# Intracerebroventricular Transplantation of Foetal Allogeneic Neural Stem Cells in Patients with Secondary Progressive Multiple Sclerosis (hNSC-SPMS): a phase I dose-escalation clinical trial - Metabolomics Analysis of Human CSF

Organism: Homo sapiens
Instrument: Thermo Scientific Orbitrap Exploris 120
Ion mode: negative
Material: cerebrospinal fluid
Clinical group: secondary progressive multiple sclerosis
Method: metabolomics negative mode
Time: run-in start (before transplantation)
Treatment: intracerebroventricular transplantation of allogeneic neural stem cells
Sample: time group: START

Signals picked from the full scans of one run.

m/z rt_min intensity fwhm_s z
257.139 1.82 9.8e4 5 -
236.096 1.82 6.1e5 1 -
353.118 1.82 2.2e5 1 -
417.213 1.82 1.7e5 1 -
205.072 1.82 1.6e5 1 -
234.064 1.82 1.5e5 1 -
239.129 1.82 9.8e4 2 -
199.090 1.82 8.7e4 1 -
241.073 1.83 6.5e5 1 -
148.040 1.83 5.1e5 1 -
115.076 1.83 4.3e5 2 -
301.166 1.83 4.2e5 1 -
149.061 1.83 3.7e5 1 -
278.995 1.83 3.4e5 1 -
173.118 1.83 3.0e5 2 -
245.139 1.83 2.4e5 1 -
226.007 1.83 1.8e5 1 -
280.992 1.83 1.5e5 1 -
359.171 1.83 1.5e5 1 -
263.060 1.83 1.2e5 1 -
269.140 1.83 9.4e4 3 -
225.008 1.83 1.2e6 1 -
253.145 1.83 7.0e5 1 1
431.229 1.83 6.9e5 1 -
229.145 1.83 5.3e5 1 1
497.167 1.83 4.5e5 1 -
249.078 1.83 4.0e5 1 -
289.166 1.83 1.2e5 1 -
153.103 1.83 7.4e4 1 -
228.161 1.83 1.1e6 1 -
163.025 1.83 1.9e5 1 -
225.113 1.83 1.8e5 1 -
241.145 1.83 1.6e5 2 1
519.149 1.83 1.3e5 1 -
255.088 1.84 6.3e5 1 2
180.056 1.84 3.1e5 1 -
162.046 1.84 3.1e5 1 -
215.033 1.84 1.2e5 2 -
219.088 1.84 1.1e5 1 -
207.051 1.84 1.1e5 2 -
303.145 1.84 1.1e5 2 -
207.103 1.84 1.0e5 2 -
235.101 1.84 9.1e4 4 -
315.181 1.84 1.5e6 2 1
157.069 1.84 1.5e5 3 -
91.022 1.84 1.4e5 1 -
321.068 1.84 1.1e5 6 -
82.954 1.84 8.6e4 6 -
197.118 1.84 8.6e4 5 -
508.122 1.84 7.2e4 8 -
167.020 1.85 1.2e6 1 -
285.134 1.85 7.4e5 1 -
228.041 1.85 4.4e5 1 -
237.044 1.85 1.4e5 1 -
209.082 1.85 1.1e5 2 -
94.981 1.85 1.1e5 2 -
283.119 1.85 1.0e5 2 -
243.160 1.85 1.5e6 1 1
162.056 1.86 5.2e5 1 1
249.153 1.86 1.8e5 2 -
175.080 1.86 1.7e5 4 -
211.061 1.86 1.3e5 1 -
255.160 1.86 1.1e5 2 -
177.095 1.86 8.9e4 2 -
242.074 1.86 8.7e4 7 -
377.076 1.86 8.7e4 3 -
163.077 1.86 7.0e4 2 -
142.975 1.86 6.8e4 11 -
201.113 1.86 1.9e5 1 -
211.134 1.86 1.1e5 3 -
355.029 1.86 1.0e5 4 -
363.060 1.86 8.7e4 4 -
381.048 1.86 8.5e4 4 -
223.101 1.86 8.5e4 5 -
185.118 1.87 1.0e6 1 1
300.043 1.87 3.0e5 4 1
241.081 1.87 2.9e5 6 -
353.032 1.87 2.1e5 4 -
377.022 1.87 1.7e5 5 -
93.001 1.87 1.1e5 4 -
303.181 1.87 1.0e5 1 -
267.160 1.87 9.5e4 2 -
367.032 1.87 7.9e4 6 -
159.939 1.87 7.7e4 15 -
507.122 1.87 2.2e5 7 -
301.103 1.87 1.8e5 5 -
281.088 1.87 1.3e5 6 -
297.134 1.87 1.2e5 2 -
241.108 1.87 9.7e4 2 -
357.155 1.87 9.3e4 2 -
305.161 1.87 9.0e4 5 -
291.145 1.87 8.1e4 2 -
99.045 1.87 6.8e4 6 -
149.010 1.88 3.4e5 1 -
201.150 1.88 2.8e5 2 -
445.138 1.88 8.6e4 4 -
143.071 1.88 8.5e4 21 -
257.176 1.88 7.5e4 5 -
221.067 1.88 7.9e5 6 -
300.098 1.88 6.9e5 6 -
286.083 1.88 5.7e5 6 1
267.073 1.88 1.9e5 5 -
482.261 1.88 1.8e5 1 -
102.957 1.88 1.7e5 9 -
275.114 1.88 8.2e4 2 -
278.153 1.88 7.6e4 1 -
127.001 1.89 1.5e6 24 -
129.092 1.89 7.2e5 1 -
121.030 1.89 3.1e5 5 -
310.164 1.89 2.0e5 2 -
324.179 1.89 1.3e5 1 -
237.117 1.89 1.1e5 1 -
141.092 1.89 9.9e4 2 -
208.106 1.89 6.9e4 3 -
225.008 1.89 6.9e5 1 -
297.075 1.89 6.0e5 1 -
262.098 1.89 3.2e5 1 -
91.022 1.89 2.3e5 5 -
522.138 1.89 1.1e5 17 -
355.019 1.89 1.0e5 5 -
366.220 1.89 9.9e4 2 -
327.164 1.89 9.2e4 3 -
340.002 1.89 9.2e4 4 -
329.109 1.89 8.8e4 5 -
309.101 1.89 8.4e4 1 -
356.016 1.89 8.0e4 6 -
227.165 1.89 7.4e4 4 -
167.038 1.89 7.2e4 4 -
509.118 1.89 6.9e4 5 -
253.145 1.90 4.2e5 1 1
225.150 1.90 3.0e5 1 -
209.155 1.90 9.8e4 1 -
320.190 1.90 1.5e5 1 -
587.307 1.90 1.4e5 2 -
233.046 1.90 1.2e5 2 -
128.005 1.90 8.9e4 6 -
222.067 1.90 8.3e4 7 -
207.106 1.91 1.1e6 4 -
243.160 1.91 3.3e5 1 -
199.134 1.91 3.1e5 2 -
136.017 1.91 1.9e5 1 -
119.947 1.91 1.1e5 9 -
338.060 1.91 9.8e4 7 -
65.015 1.91 7.1e4 4 -
117.929 1.91 6.5e5 18 -
339.003 1.91 6.2e5 5 -
194.906 1.91 6.0e5 1 -
443.141 1.91 5.2e5 6 1
276.054 1.91 4.9e5 5 -
302.073 1.91 3.5e5 5 -
254.998 1.91 3.3e5 1 -
114.934 1.91 3.1e5 18 -
278.051 1.91 1.8e5 5 -
146.966 1.91 1.5e5 10 -
116.972 1.91 1.5e5 7 -
94.925 1.91 1.2e5 5 -
195.906 1.91 8.2e4 1 -
228.991 1.91 7.6e4 8 -
343.125 1.91 7.0e4 4 -
182.989 1.92 4.5e5 2 -
92.928 1.92 1.8e5 4 -
165.837 1.92 8.5e4 2 -
295.138 1.92 7.6e4 2 -
162.104 1.92 6.8e4 4 -
302.005 1.92 1.9e5 1 -
335.021 1.92 1.1e5 6 -
357.014 1.92 8.9e4 7 -
283.137 1.92 8.7e4 1 -
222.070 1.92 8.3e4 6 -
279.013 1.92 1.1e6 1 -
301.006 1.92 9.9e5 1 -
132.868 1.92 8.8e5 3 -
301.060 1.92 5.9e5 2 -
278.015 1.92 4.6e5 1 -
288.044 1.92 3.4e5 1 -
135.045 1.92 3.3e5 4 -
373.045 1.92 3.2e5 1 -
375.024 1.92 2.3e5 1 -
280.012 1.92 2.0e5 2 -
303.003 1.92 1.3e5 2 -
309.026 1.92 1.1e5 2 -
201.906 1.92 9.0e4 7 -
281.010 1.92 7.2e4 2 -
118.970 1.92 6.9e4 2 -
329.197 1.93 3.0e5 2 -
118.927 1.93 2.2e5 11 -
73.030 1.93 1.6e5 70 -
174.887 1.93 7.8e4 14 -
209.004 1.93 7.6e4 6 -
138.860 1.93 6.9e4 2 -
150.009 1.93 1.4e6 1 -
353.014 1.93 6.5e5 2 -
212.046 1.93 5.9e5 1 -
309.138 1.93 4.5e5 1 -
355.011 1.93 2.8e5 2 -
169.034 1.93 2.6e5 1 -
235.119 1.93 2.1e5 1 -
74.991 1.93 2.1e5 2 -
281.980 1.93 1.7e5 1 -
167.020 1.93 1.3e5 3 -
